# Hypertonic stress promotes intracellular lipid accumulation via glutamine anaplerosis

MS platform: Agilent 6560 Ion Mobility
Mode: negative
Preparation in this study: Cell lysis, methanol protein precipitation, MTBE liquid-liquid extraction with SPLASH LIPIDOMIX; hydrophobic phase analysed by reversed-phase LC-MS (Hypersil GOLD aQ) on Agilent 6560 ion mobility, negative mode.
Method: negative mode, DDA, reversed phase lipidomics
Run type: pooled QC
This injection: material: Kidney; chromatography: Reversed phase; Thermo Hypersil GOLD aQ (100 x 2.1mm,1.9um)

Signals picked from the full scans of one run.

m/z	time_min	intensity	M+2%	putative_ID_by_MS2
964.639	5.34	1.2e4	18
478.294	5.36	4.3e5	-
301.217	5.39	2.4e4	-
578.354	5.39	1.9e4	-
464.314	5.47	1.2e4	-
524.336	5.49	7.1e4	-
592.362	5.49	2.5e4	15	LPC 20:2, C28H54NO7P [M+HCOO]-
1007.703	5.55	2.2e4	18
526.352	5.56	6.9e5	5
466.330	5.57	8.0e4	-
409.272	5.63	2.0e4	-
550.351	5.64	1.7e4	-
443.301	5.66	1.7e4	-
436.284	5.67	2.0e5	-	C21H43NO6P-
599.320	5.69	1.2e5	8	LPI 18:0, C27H53O12P [M-H]-
438.299	5.75	1.9e5	5
552.367	5.75	2.5e5	7	C27H55NO8P-
492.345	5.75	2.6e4	-
504.309	5.82	3.7e4	-
489.277	5.84	4.7e4	8
524.299	5.84	2.6e4	-	C24H47NO9P-
462.299	5.85	7.3e4	-
277.217	5.85	2.3e4	-
464.315	5.90	1.1e5	-
327.233	5.92	1.6e5	-
283.243	5.92	3.5e4	6
253.217	6.12	3.5e4	-
523.349	6.12	1.5e4	-
530.325	6.15	4.5e4	7
304.236	6.22	8.1e4	-
303.233	6.24	3.7e5	-
826.596	6.25	1.8e4	-
1091.724	6.25	1.4e4	24
568.362	6.26	5.8e5	6
508.341	6.26	5.5e4	7
1003.671	6.33	1.3e4	-
329.248	6.38	6.2e4	-
480.310	6.43	6.6e5	4
594.377	6.43	6.8e4	10	LPC 20:1, C28H56NO7P [M+HCOO]-
961.625	6.43	2.2e4	20	C46H95N2O14P2-
